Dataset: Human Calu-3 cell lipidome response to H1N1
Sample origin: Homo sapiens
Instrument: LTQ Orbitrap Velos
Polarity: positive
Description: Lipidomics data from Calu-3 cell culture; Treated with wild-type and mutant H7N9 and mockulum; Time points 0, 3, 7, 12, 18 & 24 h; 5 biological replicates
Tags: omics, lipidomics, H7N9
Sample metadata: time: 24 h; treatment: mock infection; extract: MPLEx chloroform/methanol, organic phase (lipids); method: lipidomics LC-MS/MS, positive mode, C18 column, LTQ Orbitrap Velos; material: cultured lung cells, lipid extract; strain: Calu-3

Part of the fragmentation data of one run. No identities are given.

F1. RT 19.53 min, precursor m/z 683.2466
dominant (30-100%):
195.115,464.342,563.427,579.999,598.100,623.294,627.344,664.427,665.393,674.526

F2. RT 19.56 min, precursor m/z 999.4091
minor (0-10%):
834.620,893.634,908.857,939.555,966.957,980.659
intermediate (10-30%):
866.634,914.333,981.513
dominant (30-100%):
511.202

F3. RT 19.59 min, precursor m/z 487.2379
minor (0-10%):
431.175
dominant (30-100%):
217.099,235.109,281.070,487.237

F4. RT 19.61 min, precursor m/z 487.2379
minor (0-10%):
217.022
intermediate (10-30%):
431.171
dominant (30-100%):
235.043,280.990

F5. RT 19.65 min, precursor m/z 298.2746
minor (0-10%):
211.226,250.207,251.307
intermediate (10-30%):
237.196,245.307,268.313
dominant (30-100%):
88.106,263.247,280.240,281.236

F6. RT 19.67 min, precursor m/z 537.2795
minor (0-10%):
504.141
intermediate (10-30%):
193.035,297.134,313.095,321.133,417.231,519.402,520.184
dominant (30-100%):
295.124,399.205

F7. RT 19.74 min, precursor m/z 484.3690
minor (0-10%):
106.111,185.077,186.078
intermediate (10-30%):
184.073
dominant (30-100%):
104.107,105.110,484.366

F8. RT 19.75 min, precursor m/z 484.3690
minor (0-10%):
425.319
intermediate (10-30%):
106.041,466.337
dominant (30-100%):
104.057,105.076,467.346

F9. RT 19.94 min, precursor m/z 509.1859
minor (0-10%):
203.098,321.095,451.176,479.230
intermediate (10-30%):
184.110,368.294,422.288,449.195,491.364
dominant (30-100%):
453.120

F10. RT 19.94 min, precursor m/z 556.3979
intermediate (10-30%):
184.073
dominant (30-100%):
104.107,556.397

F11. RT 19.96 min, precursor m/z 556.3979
intermediate (10-30%):
451.226,469.326,496.218,498.295,547.560
dominant (30-100%):
371.260,415.257,497.297,538.389,539.383

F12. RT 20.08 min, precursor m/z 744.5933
intermediate (10-30%):
504.466,641.185,659.287,685.567,686.338,726.330,727.198
dominant (30-100%):
183.992,603.592,717.224

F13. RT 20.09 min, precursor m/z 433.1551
minor (0-10%):
212.947,244.997,320.919,321.029,322.916,377.091
intermediate (10-30%):
208.953
dominant (30-100%):
98.984,210.950,433.154

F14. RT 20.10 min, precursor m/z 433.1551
minor (0-10%):
208.926,210.996,279.162,295.188,335.162,415.223
intermediate (10-30%):
318.875
dominant (30-100%):
320.906,322.881,377.097

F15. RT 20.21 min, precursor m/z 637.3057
minor (0-10%):
578.639,579.484,620.322
intermediate (10-30%):
463.309,476.307,491.360,527.197,619.332,628.303
dominant (30-100%):
581.248

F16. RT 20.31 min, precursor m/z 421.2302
intermediate (10-30%):
309.104
dominant (30-100%):
266.284,267.287,365.167

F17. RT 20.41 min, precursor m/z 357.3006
minor (0-10%):
270.974,288.007,341.035
intermediate (10-30%):
115.039,268.996,285.009,286.010
dominant (30-100%):
287.007,296.295

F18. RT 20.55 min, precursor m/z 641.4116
dominant (30-100%):
434.089,453.272,567.176,580.540,581.339,583.213,585.200,597.337,623.112,624.067

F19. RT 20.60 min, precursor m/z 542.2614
minor (0-10%):
125.025,139.066
intermediate (10-30%):
269.055,297.190,311.124,524.574
dominant (30-100%):
209.151,283.139,367.202,525.265

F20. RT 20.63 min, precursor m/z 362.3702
minor (0-10%):
121.092,240.268,241.272,242.275,243.288,244.291
intermediate (10-30%):
119.086,120.089
dominant (30-100%):
362.369

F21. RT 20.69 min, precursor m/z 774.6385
minor (0-10%):
184.955,756.789,757.677
intermediate (10-30%):
731.579
dominant (30-100%):
184.010

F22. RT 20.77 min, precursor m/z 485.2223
minor (0-10%):
335.142,373.015,430.169,443.236
intermediate (10-30%):
241.112,271.128
dominant (30-100%):
429.135

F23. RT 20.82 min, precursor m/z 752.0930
minor (0-10%):
170.969,447.232,649.233,654.371,666.213,695.255,708.645,733.353
dominant (30-100%):
653.464,735.028

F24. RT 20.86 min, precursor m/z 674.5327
minor (0-10%):
656.687
dominant (30-100%):
210.061,657.495

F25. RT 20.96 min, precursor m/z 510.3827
minor (0-10%):
106.111,125.000,185.077,186.078,338.305,449.236
intermediate (10-30%):
510.383
dominant (30-100%):
104.107,105.110,184.073

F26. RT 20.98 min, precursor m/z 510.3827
intermediate (10-30%):
104.070,105.135,184.055,311.328,430.492,450.321,493.268
dominant (30-100%):
338.246,449.347,492.318

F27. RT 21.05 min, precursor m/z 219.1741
minor (0-10%):
91.081,135.150,145.083,155.056
intermediate (10-30%):
149.113,163.124,177.130,186.232
dominant (30-100%):
201.142,203.071

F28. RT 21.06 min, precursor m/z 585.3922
minor (0-10%):
133.086,163.112
dominant (30-100%):
219.174,220.178,221.181

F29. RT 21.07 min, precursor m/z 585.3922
minor (0-10%):
371.281,372.300,512.359,525.184
intermediate (10-30%):
567.365
dominant (30-100%):
219.088,220.087,221.100,568.502

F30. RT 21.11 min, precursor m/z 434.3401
minor (0-10%):
125.017,320.159
intermediate (10-30%):
184.053,211.019,321.964,323.947,378.088
dominant (30-100%):
320.877,322.891,324.954
